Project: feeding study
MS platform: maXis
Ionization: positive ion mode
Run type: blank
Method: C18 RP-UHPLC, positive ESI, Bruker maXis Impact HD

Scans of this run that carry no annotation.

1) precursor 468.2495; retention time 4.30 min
strong (>30%): 344.1730
medium (5-30%): 209.0772 285.1594 343.1647 345.1757 346.1795 468.2526
weak (<5%): 211.1250 237.1080 261.1066 267.1213 271.1444 286.1643

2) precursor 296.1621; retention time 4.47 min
strong (>30%): 110.0598 124.0756 125.0825 164.0700 211.1228 285.1600
medium (5-30%): 96.0810 123.0793 136.0750 212.1293 225.1398 270.1363 271.1450 283.1433

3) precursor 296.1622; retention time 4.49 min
strong (>30%): 110.0602 124.0760 125.0823 136.0762 164.0709 211.1222 285.1612
medium (5-30%): 212.1292 225.1410 269.1285 270.1350 271.1436 283.1436 286.1601

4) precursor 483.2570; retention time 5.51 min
strong (>30%): 162.1121
medium (5-30%): 97.0648 123.0409 123.0800 139.0763 163.1151 193.0833 209.0778 223.0953 237.1100 251.1250 267.1170 324.1633 426.1983

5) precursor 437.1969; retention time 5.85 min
strong (>30%): 437.1922
medium (5-30%): 109.0638 123.0416 123.0770 151.0738 165.0507 181.0855 193.0845 197.0776 209.0752 251.1236 265.1043 267.1190 435.2350

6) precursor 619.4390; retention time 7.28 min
strong (>30%): 540.0072 619.4401
medium (5-30%): 329.1573 351.9601 393.9707 413.9807 415.9729 455.9863 475.9947 477.9896 541.0112 558.0167
weak (<5%): 331.9535 457.9854

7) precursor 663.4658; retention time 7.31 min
strong (>30%): 663.4648
weak (<5%): 123.0403 139.0751 153.0907 195.1000 197.0798 209.0771 211.0924 237.1091 255.1190 267.1217 295.1504 329.1561 361.2729

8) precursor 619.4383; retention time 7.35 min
strong (>30%): 540.0067 619.4395
medium (5-30%): 331.9532 393.9723 413.9754 455.9865 475.9948 477.9901 558.0154
weak (<5%): 209.0782 289.9426 351.9577 415.9731 541.0109

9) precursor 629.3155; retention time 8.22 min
strong (>30%): 123.0411 123.0795 137.0580 139.0750 181.0834 195.0991 197.0801 237.1081 255.1176 323.1469 325.1597 329.1555
medium (5-30%): 179.1045 311.1484

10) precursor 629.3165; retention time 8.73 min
strong (>30%): 123.0413 123.0804 137.0569 181.0834 195.0989 197.0782 223.0948 237.1078 255.1199 311.1465 323.1484 325.1606 329.1586 341.1589

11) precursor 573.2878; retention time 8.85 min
strong (>30%): 123.0415 123.0802 137.0571 181.0830 195.0979 197.0788 209.0802 223.0945 237.1092 251.1252 255.1213 267.1205 269.1356 329.1582

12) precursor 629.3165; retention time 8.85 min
strong (>30%): 123.0415 123.0792 137.0576 181.0842 193.0861 195.0987 197.0773 209.0791 237.1095 255.1206 267.1200 311.1466 329.1592 341.1570

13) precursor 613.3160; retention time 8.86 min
strong (>30%): 123.0419 137.0566 181.0845 195.0992 197.0804 209.0786 237.1116 295.1522 311.1478 329.1572 341.1570 355.0694 610.3416 613.3179

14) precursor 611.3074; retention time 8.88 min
strong (>30%): 97.0652 123.0419 137.0581 181.0839 195.1010 197.0784 223.0627 237.1108 285.0110 295.1526 311.1473 329.1557 355.0697 609.3370

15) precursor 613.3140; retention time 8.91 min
strong (>30%): 123.0412 123.0798 137.0580 181.0834 195.0990 197.0784 209.0789 237.1105 251.1234 295.1519 311.1465 323.1459 329.1566 341.1565

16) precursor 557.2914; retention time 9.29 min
strong (>30%): 123.0416 123.0799 137.0573 179.1051 181.0836 195.1005 197.0780 209.0782 223.0941 237.1105 255.1215 295.1514 329.1577 555.2859

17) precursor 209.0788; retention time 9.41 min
strong (>30%): 123.0803 124.0866 139.0750 157.0859 169.0861
medium (5-30%): 155.1067 183.1015

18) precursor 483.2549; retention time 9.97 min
strong (>30%): 109.1007 123.0409 123.0810 124.0866 179.0671 181.0834 193.0835 195.0997 209.0785 226.2171 237.1100 282.2805 295.1528 483.2565

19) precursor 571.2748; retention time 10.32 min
strong (>30%): 123.0417 123.0812 124.0864 137.0583 137.0969 179.1066 181.0834 195.0996 197.0782 209.0791 237.1102 255.1187 329.1577 569.3055

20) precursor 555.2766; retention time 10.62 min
strong (>30%): 97.0651 99.0432 123.0415 123.0808 124.0868 137.0589 137.0960 181.0833 193.0833 195.0996 237.1105 251.1266 295.1524 553.2706

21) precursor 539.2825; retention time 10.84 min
strong (>30%): 123.0420 123.0801 124.0866 237.1107 282.2803 295.1511
medium (5-30%): 109.0640 109.1009 123.1168 137.0959 179.1061 181.0840 193.0829 283.2815

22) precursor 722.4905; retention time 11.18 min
strong (>30%): 495.2668 551.3283 552.3326 607.3915 608.3950 663.4538 664.4568
medium (5-30%): 123.0811 439.2044 496.2701 553.3361 609.3963 665.4623 685.4365

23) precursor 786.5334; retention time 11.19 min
strong (>30%): 124.0873 551.3290 607.3912 663.4527
medium (5-30%): 122.0962 123.0409 123.0810 125.0895 427.2335 495.2680 496.2711 552.3345 608.3968 664.4572

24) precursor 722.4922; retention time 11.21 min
strong (>30%): 495.2675 496.2694 551.3287 552.3331 607.3912 608.3953 663.4545
medium (5-30%): 439.2044 440.2084 553.3372 609.3965 664.4576 665.4606 685.4370

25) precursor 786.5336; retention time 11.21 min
strong (>30%): 124.0868 495.2671 551.3299 607.3924 663.4539
medium (5-30%): 125.0910 439.2011 496.2678 552.3329 608.3940 664.4568
weak (<5%): 123.0423 123.0826 609.3994

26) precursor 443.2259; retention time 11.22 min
strong (>30%): 97.0649 115.0741 123.0426 123.0807 124.0862 137.0966
medium (5-30%): 107.0855 109.0648 121.1015 125.0918 153.0892 179.1034 181.0826 193.0830

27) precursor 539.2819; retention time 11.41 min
strong (>30%): 282.2799
medium (5-30%): 97.0654 123.0417 123.0800 124.0863 181.0841 195.0985 281.2956 283.2837 284.2878 299.3065 300.3105 537.3018
weak (<5%): 169.0878

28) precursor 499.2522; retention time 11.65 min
strong (>30%): 97.0646 123.0418 123.0806 124.0860 237.1099
medium (5-30%): 109.0642 109.0999 121.0636 125.0916 137.0576 169.0854 179.1045 181.0845 255.1218

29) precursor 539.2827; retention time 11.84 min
strong (>30%): 282.2788
medium (5-30%): 123.0413 123.0805 124.0870 137.0562 181.0839 195.0981 235.1298 237.1098 281.2964 283.2836 293.1361 295.1508 299.3078

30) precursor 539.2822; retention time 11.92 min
strong (>30%): 123.0415 124.0857 181.0836 193.0843 209.0785 237.1112 282.2791 295.1504 299.3036 539.2816
medium (5-30%): 195.1013 223.0942 537.2679 537.2968

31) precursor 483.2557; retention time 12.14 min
strong (>30%): 123.0421 124.0874 177.0878 181.0834 195.0980 209.0798 235.1319 237.1094 251.1264 295.1537 481.2668
medium (5-30%): 165.0898 179.0669 223.0926

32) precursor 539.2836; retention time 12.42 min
strong (>30%): 123.0416 137.0571 181.0854 193.0838 197.0792 221.1158 223.0943 235.1307 237.1095 251.1228 295.1539 311.1479 537.2587 539.2838

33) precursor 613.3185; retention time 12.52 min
strong (>30%): 123.0406 137.0569 181.0834 195.0992 197.0795 209.0790 235.1316 237.1105 255.1234 295.1518 311.1475 329.1584 341.1588 611.3343

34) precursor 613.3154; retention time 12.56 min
strong (>30%): 123.0417 137.0571 181.0840 195.0992 197.0785 209.0779 237.1089 251.1238 255.1209 295.1516 311.1471 329.1573 341.1576 613.3176

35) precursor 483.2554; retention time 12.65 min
strong (>30%): 123.0417 137.0573 179.0685 181.0824 193.0833 195.0989 209.0780 223.0962 235.1314 237.1098 295.1516 481.2496 483.2520
medium (5-30%): 177.0894

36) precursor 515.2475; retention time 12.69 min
strong (>30%): 123.0414 137.0560 181.0828 183.0627 195.0987 197.0798 209.0785 237.1094 251.1264 253.1052 255.1180 267.1194
medium (5-30%): 211.0917 223.0948

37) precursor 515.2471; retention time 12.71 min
strong (>30%): 123.0421 137.0578 179.0683 181.0847 193.0827 195.0977 197.0775 209.0784 223.0952 237.1105 251.1259 255.1223
medium (5-30%): 267.1215 295.1515

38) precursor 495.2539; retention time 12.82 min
strong (>30%): 123.0419 137.0574 177.0883 181.0840 193.0839 195.1007 209.0776 235.1302 237.1109 251.1247 295.1520 493.2336 495.2548
medium (5-30%): 179.0678

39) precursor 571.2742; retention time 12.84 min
strong (>30%): 123.0417 137.0580 181.0835 193.0836 195.0989 197.0805 209.0795 211.0962 223.0963 237.1091 255.1205 311.1484 329.1591 569.3007

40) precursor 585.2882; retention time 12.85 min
strong (>30%): 123.0419 137.0563 181.0841 195.0997 197.0781 209.0778 237.1090 255.1208 267.1221 295.1512 311.1458 313.1645 329.1581 341.1582

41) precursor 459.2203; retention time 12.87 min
strong (>30%): 123.0415 137.0598 181.0831 183.0626 197.0790 255.1206 269.1354
medium (5-30%): 165.0505 179.0685 193.0832 223.0975 237.1108 329.1606 457.3472

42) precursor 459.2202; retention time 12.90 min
strong (>30%): 123.0419 137.0573 181.0831 183.0634 197.0791 237.1093 255.1189 269.1399
medium (5-30%): 193.0867 209.0795 223.0963 329.1552 457.3273 459.2203

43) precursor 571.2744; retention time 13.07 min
strong (>30%): 123.0416 137.0577 181.0838 195.0993 197.0777 209.0782 237.1109 251.1248 255.1207 267.1213 295.1529 311.1473 329.1596 569.3020

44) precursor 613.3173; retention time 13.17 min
strong (>30%): 123.0417 137.0577 181.0841 195.0990 197.0791 209.0786 237.1101 295.1508 311.1479 323.1471 329.1576 341.1584 610.3420 611.3363

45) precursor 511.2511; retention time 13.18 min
strong (>30%): 123.0412 179.0677 181.0835 193.0836 195.1005 197.0789 209.0779 223.0950 237.1105 267.1203 295.1531 325.1629 509.2598 511.2545

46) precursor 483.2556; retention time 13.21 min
strong (>30%): 121.0626 123.0415 137.0560 181.0834 195.0992 197.0785 209.0775 223.0948 235.1298 237.1094 251.1276 267.1197 295.1525 481.2601

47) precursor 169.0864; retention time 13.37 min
strong (>30%): 84.9596
medium (5-30%): 85.9627 89.9046 93.0695 102.9708 110.0699 112.9903 115.0057 116.9702 123.0811 139.0067 140.0687
weak (<5%): 72.9385 115.9633
